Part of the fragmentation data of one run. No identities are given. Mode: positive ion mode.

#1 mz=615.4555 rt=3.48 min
mz <- c(89.0611, 133.0853, 177.1123, 221.1386, 265.1649, 341.3459, 472.2922, 480.8054, 498.1505, 556.1722, 557.1635, 606.9421, 607.4467, 615.4561)
intensity <- c(43, 80, 68, 35, 19, 19, 19, 23, 35, 98, 158, 203, 59, 999)

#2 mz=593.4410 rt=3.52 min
mz <- c(89.0612, 133.0863, 177.1120, 221.1382, 265.1641, 309.1909, 341.3432, 385.3693, 458.7900, 533.3845, 584.9296, 585.4321, 591.3630, 593.4434)
intensity <- c(57, 92, 57, 28, 18, 16, 19, 18, 25, 18, 255, 72, 13, 999)

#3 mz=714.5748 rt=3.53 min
mz <- c(59.0628, 509.3766, 520.3473, 520.3972, 596.1148, 611.1415, 616.1733, 654.1266, 655.1296, 679.4815, 696.5330, 697.5378, 712.2726, 714.5707)
intensity <- c(53, 16, 20, 18, 20, 20, 97, 205, 315, 19, 21, 29, 22, 999)

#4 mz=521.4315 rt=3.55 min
mz <- c(59.0631, 165.0889, 205.1245, 327.1883, 427.3471, 445.3651, 458.3540, 461.3313, 461.3518, 463.3852, 485.4198, 503.3799, 503.4174, 521.4310)
intensity <- c(334, 11, 12, 19, 26, 47, 32, 14, 14, 27, 21, 54, 258, 999)

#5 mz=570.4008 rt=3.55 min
mz <- c(387.3222, 389.3403, 405.3359, 415.3199, 429.3358, 431.3561, 433.3349, 475.3391, 493.3909, 507.3576, 525.3724, 535.3594, 553.3734, 570.3998)
intensity <- c(116, 162, 188, 123, 199, 95, 79, 157, 76, 93, 105, 513, 511, 999)

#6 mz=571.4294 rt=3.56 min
mz <- c(89.0612, 133.0861, 177.1120, 195.0345, 221.1382, 265.1644, 341.3398, 385.3693, 436.7765, 498.1507, 562.9171, 563.4173, 569.6198, 571.4300)
intensity <- c(76, 117, 76, 29, 36, 18, 18, 22, 29, 34, 306, 124, 18, 999)

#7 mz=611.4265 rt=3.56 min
mz <- c(59.0639, 183.0788, 195.0305, 267.0063, 311.2969, 312.2977, 355.0612, 356.0636, 551.2772, 593.4255, 593.4932, 594.4231, 594.5039, 611.4271)
intensity <- c(159, 7, 6, 7, 42, 43, 15, 15, 6, 14, 7, 10, 13, 999)

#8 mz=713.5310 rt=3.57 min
mz <- c(59.0641, 610.1345, 616.1813, 617.1843, 654.1237, 672.1344, 713.5287)
intensity <- c(72, 47, 35, 48, 999, 145, 883)

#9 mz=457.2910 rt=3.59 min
mz <- c(59.0643, 289.0965, 314.9847, 323.2260, 341.2353, 345.1637, 397.2655, 401.2235)
intensity <- c(53, 72, 48, 999, 100, 123, 157, 322)

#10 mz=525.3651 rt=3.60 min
mz <- c(59.0645, 184.0573, 195.0363, 323.2232, 382.2940, 447.3511, 465.2831, 465.3762, 484.3788, 489.3668, 507.3441, 507.4277, 507.4511, 525.3688)
intensity <- c(208, 89, 30, 52, 43, 61, 110, 251, 48, 64, 33, 207, 147, 999)

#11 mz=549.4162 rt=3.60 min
mz <- c(89.0607, 133.0860, 177.1111, 221.1377, 265.1655, 341.3462, 385.3670, 406.2500, 414.7621, 532.3931, 540.9031, 541.4054, 547.3319, 549.4158)
intensity <- c(60, 119, 76, 37, 26, 25, 21, 40, 34, 24, 388, 65, 32, 999)

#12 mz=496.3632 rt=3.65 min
mz <- c(59.0616, 137.0599, 139.0380, 156.0649, 401.3398, 414.2744, 419.3547, 437.2945, 443.3640, 444.3575, 461.3601, 462.3600, 479.3783, 496.3561)
intensity <- c(61, 85, 177, 999, 103, 52, 495, 54, 41, 41, 646, 595, 113, 280)

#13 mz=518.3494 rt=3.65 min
mz <- c(195.0364, 235.1783, 284.2984, 324.2236, 399.2654, 446.2946, 457.3269, 458.2945, 459.2788, 475.3401, 483.3515, 500.3289, 500.4109, 518.3463)
intensity <- c(48, 21, 73, 25, 36, 29, 233, 63, 39, 50, 30, 51, 31, 999)

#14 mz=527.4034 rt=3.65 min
mz <- c(89.0607, 133.0863, 177.1115, 199.1252, 221.1387, 341.3412, 384.2379, 392.7505, 393.2547, 510.3748, 518.8906, 519.3929, 520.3298, 527.4033)
intensity <- c(109, 167, 86, 32, 43, 68, 49, 30, 24, 52, 413, 97, 26, 999)

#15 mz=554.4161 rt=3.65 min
mz <- c(59.0640, 125.0588, 133.1041, 157.1022, 223.0632, 309.1663, 355.0721, 371.0909, 371.1103, 417.3341, 477.3586, 519.3657, 537.3831, 554.4188)
intensity <- c(185, 11, 11, 12, 18, 9, 65, 14, 42, 30, 103, 52, 45, 999)

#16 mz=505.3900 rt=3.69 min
mz <- c(89.0611, 133.0862, 177.1124, 221.1384, 341.3430, 362.2230, 370.7361, 447.3551, 459.2788, 488.3643, 496.8773, 497.3783, 503.3054, 505.3909)
intensity <- c(100, 154, 100, 52, 35, 84, 29, 42, 29, 41, 522, 94, 52, 999)

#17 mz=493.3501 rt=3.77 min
mz <- c(81.0758, 195.0379, 209.1160, 259.2415, 345.3224, 377.3341, 387.3291, 405.3319, 433.0179, 433.3340, 457.3231, 458.1787, 475.3389, 493.3506)
intensity <- c(58, 90, 131, 59, 85, 89, 163, 356, 57, 168, 118, 79, 150, 999)

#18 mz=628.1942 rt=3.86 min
mz <- c(223.0650, 266.9990, 281.0521, 341.0206, 355.0707, 371.1021, 383.2443, 429.0909, 439.3445, 445.1184, 570.1663, 616.1782, 617.1811, 628.1918)
intensity <- c(239, 160, 215, 171, 840, 999, 373, 173, 595, 215, 96, 173, 172, 740)

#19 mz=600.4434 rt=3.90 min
mz <- c(155.1084, 210.1614, 239.2358, 327.1797, 411.3098, 425.3246, 453.3596, 467.3722, 565.3908, 565.4561, 582.4999, 583.4352, 583.4658, 600.4470)
intensity <- c(28, 19, 14, 202, 127, 38, 77, 414, 13, 13, 19, 37, 18, 999)

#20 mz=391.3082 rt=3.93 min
mz <- c(57.0742, 71.0885, 113.1331, 121.0289, 149.0233, 149.8261, 149.9214, 150.0089, 150.1241, 167.0334, 261.1485, 279.1590)
intensity <- c(138, 216, 81, 161, 999, 164, 157, 60, 45, 379, 81, 141)

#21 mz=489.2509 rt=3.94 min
mz <- c(160.9902, 169.0906, 204.9804, 222.9907, 265.0035, 273.1167, 317.1052, 335.1156, 377.1266, 413.2629, 489.2511)
intensity <- c(122, 29, 296, 26, 35, 143, 750, 82, 190, 23, 999)

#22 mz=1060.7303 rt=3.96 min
mz <- c(117.0930, 175.1328, 233.1755, 301.1394, 327.1303, 413.2650, 443.2159, 607.9144, 616.1778, 752.9990, 1052.2202, 1052.7195, 1060.7313)
intensity <- c(15, 21, 13, 25, 12, 293, 16, 13, 16, 10, 45, 25, 999)

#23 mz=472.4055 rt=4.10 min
mz <- c(59.0624, 157.1206, 338.2406, 371.2299, 390.9798, 409.3460, 413.2639, 437.3474, 454.3360, 455.3604, 455.4062, 457.2881, 472.4074)
intensity <- c(812, 84, 246, 944, 352, 361, 91, 999, 285, 143, 95, 381, 761)

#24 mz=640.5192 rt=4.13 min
mz <- c(133.0857, 243.1584, 277.2156, 293.2469, 295.2275, 311.2579, 335.2580, 341.1956, 353.2688, 479.3719, 587.4666, 605.4749, 623.5085, 640.5225)
intensity <- c(17, 20, 30, 59, 24, 103, 58, 18, 53, 14, 16, 16, 125, 999)

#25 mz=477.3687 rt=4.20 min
mz <- c(59.0636, 177.0515, 195.0352, 389.3308, 394.2436, 417.1665, 417.3392, 443.3549, 459.3494, 459.3744, 460.2800, 475.8501, 477.3644)
intensity <- c(606, 23, 42, 22, 36, 19, 114, 38, 52, 35, 59, 25, 999)

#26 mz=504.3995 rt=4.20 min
mz <- c(137.0593, 150.0932, 346.2882, 384.3322, 401.3415, 402.3443, 416.3582, 416.3907, 426.3601, 443.3448, 444.3607, 462.3657, 476.3819, 486.3951)
intensity <- c(90, 97, 84, 146, 221, 832, 274, 257, 412, 262, 576, 170, 156, 999)

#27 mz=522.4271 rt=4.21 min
mz <- c(59.0634, 270.3095, 341.0205, 429.0934, 429.3367, 445.1231, 446.3645, 462.3717, 463.3761, 464.3748, 504.3702, 505.3994, 520.8289, 522.4314)
intensity <- c(341, 13, 30, 47, 15, 49, 83, 21, 47, 258, 40, 13, 13, 999)

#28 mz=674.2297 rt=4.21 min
mz <- c(557.1634, 614.1818, 616.1772, 674.2299)
intensity <- c(51, 417, 999, 218)

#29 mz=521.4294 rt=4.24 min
mz <- c(59.0635, 130.1590, 195.0339, 223.0637, 401.3464, 425.3411, 433.3724, 443.3517, 444.3583, 461.3301, 461.3613, 463.3854, 503.3752, 521.4312)
intensity <- c(241, 14, 26, 15, 37, 23, 20, 56, 30, 22, 112, 26, 80, 999)

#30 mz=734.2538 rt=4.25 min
mz <- c(616.1769, 638.1597, 674.2287, 734.2528)
intensity <- c(999, 111, 204, 66)

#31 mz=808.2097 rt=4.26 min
mz <- c(614.1819, 616.1773, 808.2108)
intensity <- c(920, 79, 999)

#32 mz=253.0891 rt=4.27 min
mz <- c(59.0643, 88.9382, 114.9531, 116.9686, 134.9790, 152.9887, 195.0362, 253.0897)
intensity <- c(460, 31, 41, 862, 71, 32, 999, 87)

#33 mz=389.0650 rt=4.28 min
mz <- c(116.9686, 134.9789, 195.0362, 371.0539, 389.0637)
intensity <- c(315, 42, 999, 194, 67)

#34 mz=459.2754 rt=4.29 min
mz <- c(377.2727, 395.2807, 418.2982, 459.2752)
intensity <- c(999, 44, 67, 752)

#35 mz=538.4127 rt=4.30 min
mz <- c(59.0631, 223.0637, 281.0502, 373.2731, 383.3300, 401.3399, 415.3587, 425.3435, 433.3713, 443.3547, 461.3626, 479.3745, 503.3732, 521.3829)
intensity <- c(93, 96, 73, 44, 71, 468, 256, 144, 55, 369, 173, 93, 999, 159)

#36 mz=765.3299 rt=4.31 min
mz <- c(59.0638, 324.9107, 427.0128, 445.0229, 571.1780, 571.3035, 580.5348, 580.5547, 616.1649, 669.0963, 705.1929, 705.2434, 748.5477, 765.3290)
intensity <- c(40, 61, 898, 75, 286, 75, 64, 30, 74, 89, 42, 50, 51, 999)

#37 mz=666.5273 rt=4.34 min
mz <- c(321.2780, 337.2752, 339.2880, 351.2560, 367.2108, 460.3368, 498.1501, 557.1639, 613.4861, 616.1728, 631.4924, 648.1698, 649.5110, 666.5300)
intensity <- c(74, 31, 75, 57, 46, 35, 72, 309, 41, 291, 65, 39, 41, 999)

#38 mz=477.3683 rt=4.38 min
mz <- c(59.0632, 374.2747, 376.2880, 394.2979, 417.3311, 436.3099, 477.3667)
intensity <- c(348, 58, 471, 43, 71, 999, 425)

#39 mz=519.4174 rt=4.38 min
mz <- c(59.0632, 177.0480, 180.9777, 181.0449, 182.1550, 199.1823, 361.3278, 417.3383, 447.3509, 459.2782, 461.3631, 501.3547, 502.4644, 519.4224)
intensity <- c(291, 128, 151, 135, 273, 273, 594, 128, 229, 197, 107, 305, 258, 999)

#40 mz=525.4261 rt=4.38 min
mz <- c(59.0644, 315.3004, 347.7448, 356.2424, 356.7421, 381.3276, 387.3295, 419.3565, 421.3702, 448.3503, 479.3691, 479.3870, 523.7873, 525.4258)
intensity <- c(318, 42, 72, 110, 101, 58, 53, 73, 55, 76, 59, 91, 123, 999)

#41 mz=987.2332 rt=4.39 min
mz <- c(599.1700, 660.4620, 792.2007, 793.1978, 952.6536, 987.2317)
intensity <- c(46, 63, 197, 999, 34, 236)

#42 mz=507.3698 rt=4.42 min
mz <- c(59.0626, 177.1239, 195.0328, 321.3126, 376.2975, 381.3340, 405.3334, 421.3476, 429.3364, 429.3656, 447.3461, 449.3746, 479.3697, 507.3669)
intensity <- c(163, 135, 225, 159, 172, 260, 153, 348, 210, 210, 630, 296, 571, 999)

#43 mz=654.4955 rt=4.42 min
mz <- c(339.2857, 355.2113, 381.2291, 453.3530, 460.3421, 465.3580, 467.3736, 479.3779, 493.3891, 592.2800, 601.4557, 637.4337, 637.4656, 654.4986)
intensity <- c(44, 163, 317, 57, 70, 240, 87, 100, 278, 72, 58, 49, 85, 999)

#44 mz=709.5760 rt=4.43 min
mz <- c(59.0643, 184.0723, 303.3036, 321.3147, 338.3415, 557.1645, 616.1721, 616.2005, 649.2169, 649.4800, 656.5535, 673.4924, 691.5184, 709.5699)
intensity <- c(68, 27, 96, 91, 183, 37, 67, 25, 15, 28, 21, 16, 53, 999)

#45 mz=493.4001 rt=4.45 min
mz <- c(59.0638, 59.0889, 133.1019, 151.0404, 387.3260, 415.3260, 431.3562, 437.2902, 448.3429, 448.3600, 451.3093, 452.2672, 475.3095, 493.3963)
intensity <- c(604, 25, 19, 27, 22, 101, 46, 34, 23, 23, 35, 23, 36, 999)

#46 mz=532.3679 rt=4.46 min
mz <- c(116.9683, 195.0359)
intensity <- c(119, 999)

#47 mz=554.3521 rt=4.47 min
mz <- c(151.0386, 153.0529, 169.0497, 170.0529, 217.0184, 355.0705, 371.1060, 417.3344, 418.3372, 477.3595, 478.3622, 520.3764, 536.4149)
intensity <- c(57, 44, 121, 45, 469, 34, 33, 99, 72, 194, 999, 60, 37)

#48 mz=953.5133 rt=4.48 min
mz <- c(616.1774, 953.5151)
intensity <- c(999, 325)

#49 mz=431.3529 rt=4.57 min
mz <- c(116.9683, 134.9786, 139.0738, 151.0748, 165.0545, 167.0699, 175.0750, 189.0928, 195.0352, 203.1080, 207.1024, 237.0820, 413.3442, 431.3515)
intensity <- c(62, 16, 9, 9, 10, 263, 42, 12, 170, 12, 22, 259, 13, 999)

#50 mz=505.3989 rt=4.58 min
mz <- c(59.0634, 167.0689, 277.2268, 305.2481, 307.2955, 385.3420, 399.3645, 403.3499, 409.3408, 417.3690, 427.3533, 445.3648, 447.3512, 505.3970)
intensity <- c(202, 35, 19, 22, 25, 36, 22, 39, 30, 57, 67, 190, 23, 999)

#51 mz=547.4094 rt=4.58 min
mz <- c(59.0643, 165.0914, 427.0184, 428.3634, 429.3651, 441.2976, 487.0299, 487.3090, 487.3884, 489.3820, 529.3907, 530.3702, 530.4055, 547.4080)
intensity <- c(95, 36, 167, 29, 129, 39, 87, 41, 31, 41, 43, 59, 53, 999)

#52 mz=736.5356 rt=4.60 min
mz <- c(293.2129, 437.2538, 463.2692, 465.2864, 493.3900, 521.3804, 547.3997, 603.4601, 617.1829, 618.1830, 676.2366, 701.4940, 719.5172, 736.5369)
intensity <- c(18, 231, 96, 32, 183, 37, 122, 45, 63, 269, 85, 20, 41, 999)

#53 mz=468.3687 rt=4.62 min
mz <- c(59.0641, 151.0745, 189.0920, 231.1409, 380.3639, 382.3464, 391.3512, 410.3194, 422.3685, 432.3500, 433.4037, 450.3943, 451.3532, 468.3657)
intensity <- c(164, 67, 117, 77, 188, 117, 94, 776, 166, 106, 106, 58, 324, 999)

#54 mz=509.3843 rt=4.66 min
mz <- c(59.0645, 183.0640, 197.0796, 239.1290, 267.1598, 295.1928, 323.2202, 337.2400, 351.2518, 389.3035, 433.3686, 449.3629, 491.3690, 509.3841)
intensity <- c(386, 109, 111, 190, 110, 117, 168, 117, 140, 199, 267, 999, 185, 873)

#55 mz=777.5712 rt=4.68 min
mz <- c(59.0642, 184.0728, 185.0769, 337.2760, 503.3455, 521.3560, 589.4769, 616.1647, 616.1870, 717.5546, 719.5312, 759.5059, 759.5714, 777.5686)
intensity <- c(20, 73, 17, 24, 14, 30, 13, 20, 15, 27, 31, 22, 125, 999)

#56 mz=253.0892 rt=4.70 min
mz <- c(59.0640, 114.9528, 116.9687, 134.9789, 195.0362, 253.0901)
intensity <- c(443, 31, 782, 60, 999, 108)

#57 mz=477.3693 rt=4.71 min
mz <- c(59.0643, 125.0580, 195.0380, 291.1176, 292.1169, 307.3021, 347.1729, 348.1776, 404.2452, 417.3358, 435.3471, 459.3496, 460.3032, 477.3653)
intensity <- c(708, 25, 45, 33, 53, 40, 48, 27, 41, 108, 81, 67, 139, 999)

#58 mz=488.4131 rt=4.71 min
mz <- c(151.0757, 165.0910, 166.0941, 177.0908, 189.0908, 191.1064, 203.1063, 204.1097, 205.1218, 217.1217, 231.1377, 427.3570, 428.3620, 446.3719)
intensity <- c(77, 268, 105, 100, 72, 80, 233, 136, 74, 59, 78, 82, 999, 686)

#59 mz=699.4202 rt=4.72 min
mz <- c(184.0724, 195.0349, 521.1406, 522.1398, 580.1401, 595.1689, 638.1624, 639.1608, 657.1736, 699.4155)
intensity <- c(254, 306, 31, 117, 31, 185, 59, 999, 119, 71)

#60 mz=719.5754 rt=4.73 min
mz <- c(184.0729, 465.3459, 547.4724, 616.1736, 654.1176, 659.2507, 660.1485, 701.5298, 701.5558, 717.3071, 719.5695)
intensity <- c(391, 133, 19, 26, 27, 13, 42, 17, 48, 22, 999)

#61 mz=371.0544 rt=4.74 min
mz <- c(59.0642, 116.9688, 129.0550, 134.9803, 184.8551, 195.0360, 232.9808, 266.9997, 268.9539, 310.9957, 329.0096, 353.0462, 355.0680, 371.0534)
intensity <- c(58, 423, 105, 62, 88, 861, 60, 109, 117, 145, 284, 51, 154, 999)

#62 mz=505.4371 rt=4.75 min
mz <- c(59.0639, 137.0597, 165.0913, 167.0715, 179.1058, 399.3638, 403.3570, 417.3743, 427.3579, 445.3676, 505.4315)
intensity <- c(320, 106, 136, 56, 32, 203, 797, 228, 210, 999, 451)

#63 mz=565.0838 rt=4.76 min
mz <- c(116.9679, 195.0361, 268.9524, 310.9963, 329.0081, 353.0435, 371.0542, 565.0834)
intensity <- c(32, 261, 45, 58, 144, 32, 999, 70)

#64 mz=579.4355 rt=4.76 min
mz <- c(59.0642, 165.0905, 205.1234, 419.3601, 427.3584, 428.3666, 445.3646, 487.3771, 488.3845, 503.3704, 545.4286, 546.4373, 561.4020, 579.4337)
intensity <- c(239, 47, 58, 38, 183, 204, 102, 696, 80, 155, 44, 215, 67, 999)

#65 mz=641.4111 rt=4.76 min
mz <- c(116.9679, 195.0357, 325.2738, 371.0544, 389.0687, 565.3931, 603.4553, 605.4641, 623.1935, 624.4831)
intensity <- c(90, 999, 61, 31, 45, 31, 32, 40, 41, 74)

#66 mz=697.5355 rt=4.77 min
mz <- c(59.0649, 521.1397, 593.1638, 594.1667, 637.1763, 638.1575, 638.4421, 655.1653, 656.1667, 695.2913, 697.5371)
intensity <- c(89, 51, 13, 99, 32, 404, 17, 18, 51, 14, 999)

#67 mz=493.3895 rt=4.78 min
mz <- c(59.0638, 67.0617, 109.1030, 317.2075, 363.2621, 363.3212, 369.3187, 387.3289, 403.3209, 415.3190, 433.2695, 448.4113, 475.3796, 493.3905)
intensity <- c(120, 32, 27, 23, 25, 31, 25, 116, 32, 122, 40, 48, 129, 999)

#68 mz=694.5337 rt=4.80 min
mz <- c(395.2431, 407.2581, 421.2619, 479.3731, 493.3884, 505.3891, 519.4037, 547.4428, 579.5349, 616.1759, 634.1888, 659.5323, 677.4996, 694.5277)
intensity <- c(346, 30, 42, 95, 97, 125, 95, 39, 999, 31, 34, 38, 97, 842)

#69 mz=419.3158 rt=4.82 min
mz <- c(57.0730, 71.0879, 85.1026, 125.0605, 127.1482, 149.0231, 153.0542, 275.1646, 293.1754, 419.3198)
intensity <- c(134, 266, 211, 57, 158, 999, 156, 243, 101, 520)

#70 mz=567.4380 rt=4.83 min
mz <- c(59.0629, 195.0345, 223.1487, 267.2148, 270.0551, 373.0690, 447.2747, 447.2861, 485.3532, 485.3666, 507.3349, 509.2986, 549.4100, 567.4339)
intensity <- c(123, 16, 16, 15, 23, 14, 20, 27, 35, 33, 36, 182, 36, 999)

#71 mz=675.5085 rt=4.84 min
mz <- c(184.0731, 557.1656, 615.1835, 616.1762, 617.1789, 675.5174)
intensity <- c(138, 52, 328, 999, 429, 727)

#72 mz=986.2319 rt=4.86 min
mz <- c(598.1666, 792.1939, 986.2227)
intensity <- c(48, 999, 206)

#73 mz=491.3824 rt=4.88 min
mz <- c(59.0634, 59.0762, 137.1347, 431.1761, 431.3613, 432.3547, 433.3461, 433.3615, 447.3907, 491.3849)
intensity <- c(689, 118, 24, 32, 165, 129, 75, 128, 81, 999)

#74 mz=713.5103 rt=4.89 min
mz <- c(59.0638, 321.2430, 340.2982, 485.3588, 493.4041, 510.3752, 616.1777, 617.1761, 654.1205, 654.4280, 672.1422, 677.5320, 695.5051, 713.5071)
intensity <- c(9, 10, 7, 7, 13, 8, 13, 11, 124, 8, 24, 220, 7, 999)

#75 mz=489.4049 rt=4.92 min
mz <- c(59.0639, 165.0903, 166.0929, 167.0710, 204.1081, 237.0836, 428.3874, 429.3667, 431.3549, 446.3837, 447.3486, 447.3765, 456.3553, 489.4015)
intensity <- c(168, 31, 30, 17, 19, 17, 116, 311, 134, 18, 34, 51, 41, 999)

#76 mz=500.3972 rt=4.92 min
mz <- c(109.0994, 121.0963, 185.1497, 194.9678, 213.1803, 241.1859, 339.2865, 363.3247, 379.3525, 437.4151, 440.3867, 465.2903, 465.3848, 483.4081)
intensity <- c(164, 154, 394, 366, 357, 217, 437, 733, 598, 292, 440, 453, 377, 999)

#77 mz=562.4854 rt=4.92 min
mz <- c(100.1120, 224.2022, 363.2549, 364.2568, 371.0567, 426.3442, 444.3577, 446.3697, 484.3174, 486.3830, 502.3321, 502.3910, 544.3361, 544.4281)
intensity <- c(584, 169, 344, 340, 279, 295, 656, 444, 621, 199, 558, 269, 999, 245)

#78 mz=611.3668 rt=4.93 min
mz <- c(116.9682, 165.0891, 195.0356, 432.3915, 488.3756, 507.3417, 611.3652)
intensity <- c(76, 49, 999, 82, 39, 36, 445)

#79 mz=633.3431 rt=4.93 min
mz <- c(339.2866, 439.3199, 498.1516, 542.1466, 543.1496, 555.1478, 556.1561, 557.1595, 560.1512, 571.1772, 615.1669, 615.4940, 616.1773, 633.3487)
intensity <- c(54, 133, 270, 61, 52, 98, 155, 113, 83, 425, 161, 82, 999, 93)

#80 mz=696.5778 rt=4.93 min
mz <- c(335.2156, 429.3662, 507.4076, 510.3654, 511.3725, 521.3814, 581.5438, 593.1755, 636.1649, 636.1874, 637.1677, 673.4929, 679.5133, 696.5785)
intensity <- c(34, 41, 47, 71, 68, 84, 172, 25, 26, 26, 40, 109, 37, 999)

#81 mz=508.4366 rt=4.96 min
mz <- c(59.0629, 59.0770, 60.0672, 163.1452, 167.0685, 195.0345, 209.1065, 314.3383, 362.8842, 427.3591, 445.3692, 448.9999, 463.3792, 508.4339)
intensity <- c(19, 28, 37, 15, 62, 147, 52, 21, 69, 25, 102, 153, 273, 999)

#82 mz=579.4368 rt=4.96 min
mz <- c(59.0635, 137.0592, 163.0790, 165.0905, 425.3506, 427.3584, 428.3609, 443.3437, 445.3655, 487.3796, 503.3737, 546.4416, 561.4724, 579.4370)
intensity <- c(350, 56, 84, 57, 65, 217, 267, 95, 140, 572, 354, 190, 71, 999)

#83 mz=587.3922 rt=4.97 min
mz <- c(195.0361, 261.0733, 454.3474, 467.3495, 527.3721, 587.3901)
intensity <- c(44, 36, 89, 51, 999, 317)

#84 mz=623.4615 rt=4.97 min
mz <- c(59.0631, 263.2417, 286.2479, 293.2021, 337.2751, 339.2934, 367.2492, 547.3971, 562.3418, 563.3499, 563.4202, 563.4421, 605.4796, 623.4642)
intensity <- c(333, 59, 57, 99, 176, 84, 82, 135, 58, 178, 58, 145, 143, 999)

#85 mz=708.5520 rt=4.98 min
mz <- c(227.2005, 339.2865, 357.3001, 375.2676, 409.2570, 487.3832, 493.3909, 519.4048, 533.4180, 616.1683, 648.1632, 673.5045, 691.5220, 708.5471)
intensity <- c(66, 119, 48, 213, 244, 30, 160, 227, 28, 30, 46, 31, 311, 999)

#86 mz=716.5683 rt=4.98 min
mz <- c(195.0363, 282.2781, 383.2431, 467.3744, 616.1675, 617.1742, 656.1391, 656.4378, 657.4406, 664.8382, 681.5170, 698.5259, 698.5607, 714.2413)
intensity <- c(164, 221, 934, 999, 280, 414, 105, 200, 313, 138, 411, 239, 109, 132)

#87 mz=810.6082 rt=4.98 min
mz <- c(557.1644, 616.1768, 617.1802, 792.5904, 810.6017)
intensity <- c(84, 999, 778, 43, 297)

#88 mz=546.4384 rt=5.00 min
mz <- c(165.0909, 427.0101, 428.3651, 488.3871, 546.4440)
intensity <- c(35, 36, 999, 175, 381)

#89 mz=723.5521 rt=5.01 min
mz <- c(59.0648, 125.0008, 184.0738, 359.2638, 360.2611, 514.4606, 529.3788, 582.4979, 616.1824, 624.4033, 638.4580, 675.8328, 694.5122, 697.5289)
intensity <- c(197, 153, 999, 89, 87, 109, 96, 96, 106, 85, 333, 114, 99, 402)

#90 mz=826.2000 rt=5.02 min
mz <- c(184.0739, 614.1608, 616.1742, 632.1727, 648.1660, 808.1922, 808.5839, 826.2005)
intensity <- c(31, 38, 103, 780, 24, 26, 97, 999)

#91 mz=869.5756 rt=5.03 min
mz <- c(184.0736, 675.5438, 869.5771)
intensity <- c(139, 558, 999)

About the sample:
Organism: Homo sapiens
Method: QTOF positive mode
Material: white subcutaneous adipose tissue
Dataset: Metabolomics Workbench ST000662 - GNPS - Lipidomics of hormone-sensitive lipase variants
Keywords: Metabolomics Workbench, ST000662, MS analysis
Accession: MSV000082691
